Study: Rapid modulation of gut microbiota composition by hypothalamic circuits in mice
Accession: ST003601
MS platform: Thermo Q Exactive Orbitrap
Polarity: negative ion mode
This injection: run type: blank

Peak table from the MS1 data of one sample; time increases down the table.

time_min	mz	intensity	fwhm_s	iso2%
18.26	209.9197	4.8e4	174	-
18.26	137.0368	3.7e4	32	-
18.26	168.8372	2.3e4	29	-
18.32	196.9212	3.7e4	148	-
18.32	386.8409	3.0e4	42	-
18.37	411.8808	3.1e4	87	-
18.37	196.9476	3.1e4	48	-
18.42	228.9991	1.4e5	19	-
18.42	182.9975	9.2e4	103	-
18.42	199.8875	5.3e4	238	-
18.42	128.8793	2.8e4	22	-
18.48	224.9997	5.6e4	26	-
18.53	201.9067	3.1e4	32	-
18.53	127.0413	2.5e4	19	-
18.59	394.8908	6.2e4	68	-
18.59	61.9899	5.1e4	35	-
18.59	302.8985	3.5e4	58	-
18.64	275.9058	9.5e4	151	-
18.64	112.9910	7.5e4	38	-
18.69	248.9603	1.6e5	251	-
18.69	343.8939	5.3e4	190	-
18.69	299.9189	3.8e4	116	-
18.69	289.9017	3.5e4	42	-
18.69	178.9213	2.6e4	22	-
18.74	214.9540	3.8e4	135	-
18.74	350.9286	2.9e4	22	-
18.80	263.9547	4.6e4	64	-
18.80	115.0161	4.5e4	225	-
18.80	126.0210	4.0e4	26	-
18.80	181.9480	2.9e4	32	-
18.80	328.9039	2.9e4	84	-
18.85	195.9068	3.5e4	32	-
18.91	82.9465	6.8e4	23	-
18.91	136.9110	4.4e4	132	-
18.96	282.9406	3.5e4	119	-
19.01	96.9704	8.3e4	848	-
19.01	61.9865	7.0e4	39	-
19.01	90.0283	6.0e4	61	-
19.07	92.9286	4.7e4	35	-
19.07	136.0527	4.5e4	58	-
19.07	99.0094	3.5e4	26	-
19.12	262.9111	3.5e4	87	-
19.17	228.9991	1.6e5	52	-
19.23	91.0217	5.6e4	55	-
19.23	248.8872	5.1e4	161	-
19.23	90.9763	3.3e4	23	-
19.34	168.8372	1.7e5	23	-
19.34	172.8310	1.2e5	16	-
19.34	90.0286	6.6e4	71	-
19.34	218.8766	2.7e4	42	-
19.39	197.8529	2.4e5	19	-
19.39	195.8559	2.1e5	19	-
19.39	199.8504	1.1e5	19	-
19.39	159.8878	5.4e4	39	-
19.39	201.8485	5.1e4	16	-
19.39	172.9422	4.2e4	103	-
19.39	61.9752	2.6e4	93	-
19.39	135.0772	2.6e4	29	-
19.45	240.9110	9.9e4	112	-
19.45	94.0121	7.0e4	951	-
19.45	146.9840	4.6e4	164	-
19.45	138.9816	2.9e4	26	-
19.50	112.9910	6.7e4	32	-
19.50	145.9509	5.1e4	138	-
19.50	163.0260	4.5e4	103	-
19.50	157.9717	4.3e4	90	-
19.50	222.9842	2.7e4	19	-
19.50	299.9311	2.5e4	36	-
19.55	182.9799	7.5e4	51	-
19.55	187.9424	2.5e4	29	-
19.55	161.9688	2.3e4	42	-
19.61	174.0029	1.9e5	228	-
19.61	259.9334	4.4e4	55	-
19.61	173.9664	4.1e4	161	-
19.61	82.0413	3.1e4	58	-
19.61	374.8804	2.1e4	39	-
19.66	141.8691	9.4e4	84	-
19.66	238.9319	4.8e4	177	-
19.66	411.8815	3.3e4	58	-
19.66	183.8989	3.2e4	39	-
19.66	126.0210	2.9e4	29	-
19.66	160.8980	2.9e4	32	-
19.66	166.8343	2.5e4	16	-
19.71	164.8371	2.1e5	161	-
19.71	122.8955	1.0e5	138	-
19.71	136.9110	4.4e4	45	-
19.71	162.8950	3.8e4	119	-
19.71	101.9818	3.7e4	29	-
19.71	182.9222	3.2e4	35	-
19.77	159.8797	2.2e5	80	-
19.77	161.8768	1.3e5	119	-
19.77	265.9504	7.7e4	241	-
19.77	146.9731	7.2e4	141	-
19.77	265.8770	5.2e4	64	-
19.77	112.0417	3.7e4	22	-
19.77	257.9188	3.2e4	19	-
19.77	135.0772	2.8e4	22	-
19.77	288.9471	2.3e4	35	-
19.82	61.9899	5.0e4	26	-
19.82	91.9906	4.2e4	26	-
19.87	212.8853	1.5e5	84	-
19.87	209.9495	5.8e4	45	-
19.87	316.9214	4.9e4	61	-
19.93	84.9912	2.0e5	106	-
19.93	185.8665	1.8e5	93	-
19.93	113.0257	6.9e4	424	-
19.93	218.8766	3.5e4	51	-
19.93	129.9375	3.5e4	77	-
19.93	247.8919	3.1e4	32	-
19.93	147.9712	3.0e4	22	-
19.98	229.0057	5.8e4	39	-
19.98	142.9973	5.6e4	77	-
19.98	124.8923	5.4e4	51	-
19.98	158.8477	5.0e4	148	-
19.98	222.9243	2.6e4	51	-
20.03	168.8880	9.6e4	84	-
20.03	282.9404	6.2e4	16	-
20.03	292.8958	5.1e4	71	-
20.03	289.9018	3.7e4	71	-
20.03	90.9746	3.3e4	35	-
20.03	201.9067	2.5e4	58	-
20.09	231.9438	1.6e5	167	-
20.09	186.8983	1.3e5	90	-
20.09	161.8436	2.4e4	26	-
20.14	90.9866	6.7e4	32	-
20.14	195.9065	5.5e4	32	-
20.14	213.9171	4.8e4	96	-
20.14	126.8823	3.1e4	55	-
20.14	134.0009	2.6e4	51	-
20.14	302.8984	2.6e4	19	-
20.19	245.8948	1.4e5	122	-
20.19	204.9250	6.1e4	148	-
20.19	91.9912	5.4e4	29	-
20.19	196.9476	4.9e4	74	-
20.19	143.8661	4.9e4	80	-
20.19	175.9820	4.6e4	87	-
20.19	135.0312	3.6e4	87	-
20.25	91.0150	1.3e5	45	-
20.25	124.9852	5.3e4	219	-
20.25	135.9722	3.7e4	61	-
20.25	212.9798	3.4e4	64	-
20.25	135.9220	3.4e4	22	-
20.25	362.9735	3.1e4	32	-
20.30	170.9453	6.8e4	80	-
20.30	104.9550	6.7e4	251	-
20.30	163.0262	3.5e4	26	-
20.30	129.0207	2.8e4	32	-
20.35	213.8839	1.8e5	23	-
20.35	239.9038	7.1e4	71	-
20.35	146.9609	7.1e4	19	-
20.35	101.0255	6.6e4	231	-
20.35	91.0354	3.7e4	83	-
20.35	126.0210	2.8e4	23	-
20.35	194.9065	1.9e4	39	-
20.41	240.9023	2.5e5	23	-
20.41	189.9324	2.3e5	23	-
20.41	145.9429	7.9e4	19	-
20.41	186.8648	6.1e4	19	-
20.41	188.8955	5.2e4	87	-
20.41	61.9901	3.7e4	13	-
20.41	173.9664	3.7e4	48	-
20.41	274.9089	2.8e4	16	-
20.41	161.8858	2.3e4	29	-
20.46	188.8621	7.5e4	71	-
20.46	257.9188	6.1e4	29	-
20.46	206.9223	5.9e4	32	-
20.46	325.9068	3.7e4	16	-
20.46	101.9819	3.6e4	23	-
20.51	122.0260	1.3e5	370	-
20.51	99.0095	4.4e4	23	-
20.51	176.8442	3.9e4	151	-
20.51	160.8980	3.5e4	13	-
20.51	182.9221	2.9e4	45	-
20.57	112.0417	3.4e4	35	-
20.57	232.9247	3.0e4	23	-
20.62	162.8951	3.3e4	39	-
20.62	143.0724	3.1e4	42	-
20.62	178.8435	2.5e4	35	-
20.67	313.9309	1.3e5	83	-
20.73	259.9334	1.7e5	45	-
20.73	146.9622	1.3e5	29	-
20.73	210.9322	8.6e4	61	-
20.73	378.9181	4.6e4	42	-
20.73	188.9727	4.3e4	32	-
20.73	127.9405	3.8e4	67	-
20.73	337.8767	3.6e4	38	-
20.73	209.9347	3.1e4	32	-
20.78	164.9283	1.3e5	45	-
20.78	321.9042	5.0e4	32	-
20.78	232.9150	4.5e4	35	-
20.78	388.8750	2.8e4	22	-
20.84	310.9311	1.4e5	80	-
20.84	320.8865	9.0e4	51	-
20.84	276.9237	5.8e4	58	-
20.84	372.9015	5.4e4	29	-
20.89	182.9973	9.1e4	90	-
20.89	218.9827	7.3e4	48	-
20.89	176.9613	3.3e4	32	-
20.89	183.9154	2.7e4	32	-
20.89	354.9575	2.3e4	19	-
20.89	62.0014	1.9e4	29	-
20.94	96.9610	8.9e4	22	-
20.94	181.9185	5.9e4	42	-
20.94	91.9907	5.2e4	22	-
20.94	198.9082	3.3e4	29	-
20.94	204.9670	2.8e4	22	-
20.94	310.8572	2.2e4	19	-
21.00	304.9138	1.1e5	38	-
21.00	175.9605	6.8e4	45	-
21.00	327.9213	6.5e4	64	-
21.00	138.8613	4.8e4	154	-
21.00	178.9500	4.7e4	45	-
21.00	286.9694	4.6e4	67	-
21.00	344.9114	4.2e4	26	-
21.00	147.9714	3.7e4	29	-
21.00	216.9672	2.7e4	45	-
21.05	225.9270	1.9e5	83	-
21.05	166.9254	5.3e4	48	-
21.05	175.0032	4.6e4	321	-
21.10	214.9541	3.0e4	16	-
21.16	138.9816	3.6e4	48	-
21.21	115.0161	5.5e4	449	-
21.21	168.8372	3.2e4	48	-
21.26	69.0094	7.6e4	209	-
21.26	90.0284	7.2e4	93	-
21.37	316.8748	2.9e4	45	-
21.37	302.8983	2.6e4	38	-
21.42	140.9817	3.7e4	138	-
21.42	84.0097	3.6e4	90	-
21.42	164.9485	3.6e4	64	-
21.42	162.8951	2.8e4	77	-
21.48	112.9910	6.5e4	32	-
21.48	229.9697	3.8e4	26	-
21.48	129.0206	3.2e4	48	-
21.48	243.0095	2.8e4	77	-
21.53	172.9422	4.4e4	170	-
21.53	299.9186	3.2e4	35	-
21.64	84.9912	2.0e5	42	-
21.64	161.8769	1.2e5	129	-
21.64	182.9973	8.0e4	112	-
21.64	265.8770	4.8e4	119	-
21.64	188.9501	4.4e4	99	-
21.64	135.0312	3.5e4	61	-
21.64	163.9299	3.1e4	26	-
21.64	137.0368	3.0e4	74	-
21.64	216.8851	2.4e4	26	-
21.69	115.0413	1.1e5	234	-
21.69	131.0725	8.8e4	283	-
21.69	82.9465	7.8e4	77	-
21.69	146.9730	6.5e4	64	-
21.69	181.9481	3.4e4	93	-
21.69	780.1708	3.1e4	16	-
21.69	352.9425	2.8e4	87	-
21.74	98.0256	1.1e5	444	-
21.74	239.9038	6.9e4	138	-
21.74	196.9212	4.7e4	106	-
21.80	94.9725	2.0e5	719	-
21.80	171.9873	7.5e4	145	-
21.85	213.9171	4.4e4	87	-
21.85	182.8973	3.8e4	32	-
21.85	328.9037	3.5e4	51	-
21.85	195.9066	3.3e4	119	-
21.85	61.9899	3.2e4	19	-
21.85	163.0260	3.0e4	29	-
21.96	247.8922	3.6e4	23	-
21.96	187.9351	2.7e4	35	-
22.01	185.8665	1.7e5	145	-
22.01	112.9829	6.8e4	16	-
22.01	292.8961	5.4e4	90	-
22.01	160.8979	3.5e4	32	-
22.01	138.0321	2.3e4	39	-
22.06	204.9250	6.3e4	135	-
22.06	136.9111	3.5e4	54	-
22.06	196.9476	3.1e4	103	-
22.12	213.9112	8.9e4	132	-
22.12	229.0057	7.8e4	87	-
22.12	112.9902	6.3e4	35	-
22.12	213.8839	5.5e4	145	-
22.12	229.9696	4.5e4	26	-
22.12	273.0199	3.9e4	106	-
22.12	126.0210	3.7e4	83	-
22.12	84.0097	2.6e4	29	-
22.17	168.8880	7.0e4	122	-
22.17	136.0527	4.2e4	48	-
22.17	182.9220	3.9e4	119	-
22.22	159.8797	1.7e5	148	-
22.22	103.0410	1.2e5	466	-
22.22	90.9897	9.1e4	77	-
22.22	159.8879	5.3e4	23	-
22.28	82.9466	7.8e4	125	-
22.28	177.9534	4.9e4	83	-
22.28	143.0724	3.8e4	48	-
22.28	170.8851	3.3e4	32	-
22.28	335.8913	3.1e4	61	-
22.33	228.9991	1.6e5	180	-
22.33	229.0060	6.5e4	38	-
22.33	173.9664	4.7e4	99	-
22.33	134.0009	2.2e4	19	-
22.39	91.0197	1.1e5	13	-
22.44	186.8983	1.4e5	129	-
22.44	122.8955	1.0e5	103	-
22.44	112.9909	7.5e4	74	-
22.44	316.9480	6.7e4	55	-
22.44	248.9219	6.3e4	141	-
22.44	188.8955	5.4e4	141	-
22.44	146.9840	4.7e4	99	-
22.44	164.9580	4.4e4	135	-
22.44	255.9219	4.0e4	97	-
22.44	286.9116	3.4e4	138	-
22.44	299.9189	3.0e4	80	-
22.44	183.8989	2.8e4	22	-
22.44	316.8745	2.5e4	13	-
22.49	214.9541	4.9e4	96	-
22.49	135.9221	2.1e4	23	-
22.55	158.9796	8.5e4	231	-
22.55	92.9286	5.0e4	22	-
22.55	302.8985	3.4e4	16	-
22.55	164.0478	3.1e4	29	-
22.55	141.9868	3.0e4	19	-
22.55	186.8649	2.3e4	38	-
22.60	182.9779	3.7e4	26	-
22.60	257.9188	3.3e4	45	-
22.65	212.8854	1.5e5	141	-
22.65	197.8528	1.2e5	32	-
22.65	170.8342	1.1e5	29	-
22.65	168.8373	6.9e4	45	-
22.65	163.9093	3.8e4	129	-
22.71	117.0571	1.0e5	177	-
22.71	188.8622	8.6e4	141	-
22.71	333.9383	4.9e4	103	-
22.71	289.9020	4.7e4	45	-
22.71	190.8594	4.3e4	154	-
22.71	201.8486	3.4e4	13	-
22.71	178.8437	3.0e4	19	-
22.76	129.0570	1.8e5	806	-
22.76	121.0307	1.2e5	556	-
22.76	88.9886	6.3e4	616	-
22.76	175.9697	2.2e4	48	-
22.81	157.0129	2.0e5	389	-
22.81	240.9024	8.4e4	122	-
22.81	146.9729	6.9e4	42	-
22.81	229.0046	5.8e4	68	-
22.81	99.0095	4.7e4	87	-
22.81	199.8505	4.7e4	32	-
22.81	135.0772	2.5e4	26	-
22.81	367.9185	2.4e4	23	-
22.87	121.9453	2.0e5	389	-
22.87	182.9973	1.0e5	119	-
22.87	172.8311	5.8e4	38	-
22.87	184.8953	2.4e4	39	-
22.87	350.9282	2.3e4	26	-
22.92	84.9912	2.3e5	68	-
22.92	92.0351	1.1e5	710	-
22.92	195.8559	8.1e4	48	-
22.92	116.9085	5.9e4	302	-
22.92	172.9423	4.5e4	87	-
22.92	282.9406	4.1e4	135	-
22.92	147.9713	3.8e4	42	-
22.92	135.9221	3.4e4	29	-
22.92	166.8341	2.5e4	13	-
22.97	127.0162	1.7e5	655	-
22.97	158.9797	7.5e4	129	-
22.97	196.9213	4.2e4	26	-
22.97	292.9863	2.9e4	64	-
22.97	146.0470	2.4e4	26	-
23.03	231.9438	1.6e5	132	-
23.03	80.9753	1.6e5	13	-
23.03	263.9547	4.5e4	257	-
23.03	157.9718	4.2e4	74	-
23.03	137.0368	4.1e4	48	-
23.03	182.8976	3.6e4	39	-
23.03	136.0527	2.9e4	42	-
23.08	264.9342	5.2e4	32	-
23.08	209.9495	4.3e4	129	-
23.14	90.9894	9.3e4	61	-
23.14	91.0220	8.1e4	35	-
23.14	316.9214	7.0e4	109	-
23.14	106.0421	6.9e4	32	-
23.14	213.9174	3.7e4	29	-
23.14	164.9485	3.5e4	71	-
23.14	162.8953	2.8e4	29	-
23.14	232.9250	2.7e4	42	-
23.19	112.9909	7.6e4	42	-
23.19	238.9320	4.5e4	151	-
23.19	181.9482	3.5e4	32	-
23.19	299.9309	2.9e4	26	-
23.19	176.8442	2.9e4	58	-
23.19	127.0414	2.4e4	20	-
23.24	137.0418	3.1e4	19	-
23.24	146.9840	2.9e4	16	-
23.24	183.8989	2.8e4	26	-
23.30	182.9977	9.2e4	122	-
23.30	201.9069	3.5e4	29	-
23.30	143.0475	2.7e4	71	-
23.35	84.9912	2.1e5	48	-
23.35	265.9505	8.4e4	132	-
23.35	146.9732	7.2e4	48	-
23.35	159.8879	4.1e4	97	-
23.35	180.9247	3.1e4	19	-
23.35	124.8922	2.3e4	19	-
